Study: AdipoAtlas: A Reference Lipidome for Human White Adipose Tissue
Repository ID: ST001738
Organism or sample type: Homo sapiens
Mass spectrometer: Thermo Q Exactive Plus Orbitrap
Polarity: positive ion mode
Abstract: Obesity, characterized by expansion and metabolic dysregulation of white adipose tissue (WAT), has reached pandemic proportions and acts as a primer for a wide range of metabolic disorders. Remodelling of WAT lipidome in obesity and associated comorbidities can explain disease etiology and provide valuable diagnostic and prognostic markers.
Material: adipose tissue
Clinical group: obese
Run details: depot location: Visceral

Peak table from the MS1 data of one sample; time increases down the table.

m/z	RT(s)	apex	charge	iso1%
179.027	39	1.0e6	-	-
303.290	39	1.0e6	-	-
289.253	39	9.1e5	-	-
264.253	40	2.1e6	-	-
172.097	40	2.1e6	-	-
896.770	40	2.0e6	1	63
344.243	40	1.9e6	-	-
235.190	40	1.8e6	-	-
287.147	40	1.8e6	-	-
251.164	40	1.7e6	-	-
286.238	40	1.6e6	-	-
239.164	40	1.6e6	-	-
342.300	40	1.4e6	-	-
816.708	40	1.4e6	-	-
890.781	40	1.3e6	-	-
834.755	40	1.3e6	-	-
227.128	40	1.3e6	-	-
554.478	40	1.3e6	-	-
417.337	40	1.1e6	-	-
223.133	40	1.1e6	-	-
281.211	40	1.1e6	-	-
241.180	40	1.0e6	-	-
267.232	40	9.8e5	-	-
267.196	40	9.1e5	-	-
315.157	40	9.0e5	-	-
531.275	40	8.3e5	-	-
235.169	40	2.1e6	-	-
245.111	40	2.0e6	-	-
175.148	40	1.8e6	-	-
568.428	40	1.7e6	-	-
169.122	40	1.7e6	-	-
296.259	40	1.5e6	-	-
197.154	40	1.4e6	-	-
660.557	40	1.4e6	-	-
197.117	40	1.3e6	-	-
269.175	40	1.3e6	-	-
466.338	40	1.3e6	-	-
862.608	40	1.3e6	-	-
194.067	40	1.3e6	-	-
193.123	40	1.2e6	-	-
924.802	40	1.1e6	-	-
312.253	40	1.1e6	-	-
239.201	40	1.1e6	-	-
225.185	40	9.7e5	-	-
233.154	40	8.7e5	-	-
358.201	41	2.1e6	-	-
279.232	41	1.7e6	-	-
223.169	41	1.7e6	-	-
197.038	41	1.6e6	-	-
287.237	41	1.6e6	-	-
871.758	41	1.6e6	-	-
879.817	41	1.6e6	-	-
395.320	41	1.5e6	-	-
194.085	41	1.5e6	-	-
366.373	41	1.5e6	-	-
230.175	41	1.4e6	-	-
351.330	41	1.4e6	-	-
312.326	41	1.4e6	-	-
271.206	41	1.4e6	-	-
215.184	41	1.2e6	-	-
255.196	41	1.2e6	-	-
301.216	41	1.2e6	-	-
377.290	41	1.2e6	-	-
434.245	41	2.3e6	-	-
310.235	41	2.2e6	-	-
312.160	41	2.2e6	-	-
284.295	41	2.1e6	-	-
322.295	41	2.0e6	-	-
305.248	41	2.0e6	-	-
358.259	41	2.0e6	-	-
443.298	41	1.9e6	-	-
229.144	41	1.9e6	-	-
416.366	41	1.9e6	-	-
289.216	41	1.9e6	-	-
253.180	41	1.8e6	-	-
211.054	41	1.8e6	-	-
354.300	41	1.8e6	-	-
453.167	41	1.7e6	-	-
363.311	41	1.7e6	-	-
460.255	41	1.7e6	-	-
303.232	41	1.7e6	-	-
425.288	41	1.7e6	-	-
151.112	41	1.7e6	-	-
152.071	41	1.5e6	-	-
862.786	41	1.5e6	-	-
370.295	41	1.5e6	-	-
429.393	41	1.4e6	-	-
526.362	41	1.3e6	-	-
325.201	41	1.3e6	-	-
153.091	41	1.2e6	-	-
195.138	41	1.2e6	-	-
395.356	41	1.2e6	-	-
487.324	41	1.2e6	-	-
207.138	41	1.2e6	-	-
169.086	41	1.2e6	-	-
610.416	41	1.2e6	-	-
221.154	41	1.1e6	-	-
317.115	41	1.1e6	-	-
336.238	41	1.1e6	-	-
251.201	41	1.0e6	-	-
316.248	41	9.8e5	-	-
291.232	41	9.6e5	-	-
295.191	41	9.6e5	-	-
418.244	42	2.3e6	-	-
408.368	42	2.2e6	-	-
414.322	42	2.1e6	-	-
354.337	42	1.8e6	-	-
269.248	42	1.8e6	-	-
181.122	42	1.7e6	-	-
324.217	42	1.7e6	-	-
364.342	42	1.6e6	-	-
600.394	42	1.4e6	-	-
510.364	42	1.4e6	-	-
400.306	42	1.3e6	-	-
209.117	42	1.3e6	-	-
233.211	42	1.2e6	-	-
306.264	42	1.1e6	-	-
171.102	42	1.1e6	-	-
279.217	42	1.1e6	-	-
237.149	42	1.0e6	-	-
211.133	42	2.3e6	-	-
252.217	42	2.1e6	-	-
461.273	42	1.8e6	-	-
360.238	42	1.6e6	-	-
399.272	42	1.5e6	-	-
305.269	42	1.5e6	-	-
200.128	42	1.4e6	-	-
376.306	42	1.3e6	-	-
256.264	42	1.2e6	-	-
246.170	42	1.0e6	-	-
335.279	42	1.0e6	-	-
206.077	42	9.3e5	-	-
399.308	42	9.3e5	-	-
180.059	43	2.2e6	-	-
155.047	43	2.0e6	-	-
225.149	43	1.9e6	-	-
726.494	43	1.8e6	-	-
521.335	43	1.8e6	-	-
196.118	43	1.6e6	-	-
322.259	43	1.4e6	-	-
179.107	43	1.3e6	-	-
377.326	43	1.2e6	-	-
337.314	43	9.6e5	-	-
251.149	43	1.8e6	-	-
458.347	43	1.5e6	-	-
221.074	43	1.5e6	-	-
200.201	43	1.4e6	-	-
289.154	43	1.4e6	-	-
362.226	43	1.1e6	-	-
242.175	43	8.9e5	-	-
441.788	44	1.3e6	-	-
210.170	44	6.5e5	-	-
300.199	45	1.3e6	-	-
244.206	45	1.1e6	-	-
200.165	45	1.1e6	-	-
170.118	45	6.2e5	-	-
396.332	45	2.3e6	1	31
452.394	45	2.0e6	-	-
370.187	45	1.6e6	-	-
296.243	45	1.4e6	-	-
280.264	45	1.4e6	-	-
445.636	45	1.3e6	-	-
209.074	45	1.2e6	-	-
217.162	45	8.5e5	-	-
429.319	45	8.2e5	-	-
524.452	45	6.7e5	-	-
279.093	45	6.6e5	-	-
325.293	45	6.0e5	-	-
201.073	45	5.5e5	-	-
510.400	46	2.3e6	-	-
295.175	46	2.0e6	-	-
250.178	46	1.9e6	-	-
172.133	46	1.5e6	-	-
244.227	46	1.4e6	-	-
351.243	46	1.3e6	-	-
294.279	46	1.2e6	-	-
264.269	46	1.2e6	-	-
171.149	46	1.1e6	-	-
510.437	46	9.5e5	-	-
443.334	46	9.5e5	-	-
284.170	46	8.4e5	-	-
538.432	46	8.1e5	-	-
215.126	46	1.9e6	-	-
502.374	46	1.8e6	1	31
202.098	46	1.8e6	-	-
193.097	46	1.0e6	-	-
296.207	46	9.4e5	-	-
488.358	46	8.8e5	-	-
184.170	46	6.6e5	-	-
344.316	46	6.5e5	-	-
384.772	47	2.3e6	2	42
226.165	47	2.2e6	-	-
273.167	47	1.9e6	-	-
309.227	47	1.5e6	-	-
178.107	47	1.5e6	-	-
231.120	47	1.2e6	-	-
254.160	47	1.2e6	-	-
582.458	47	1.1e6	-	-
196.170	47	9.2e5	-	-
316.285	47	8.7e5	-	-
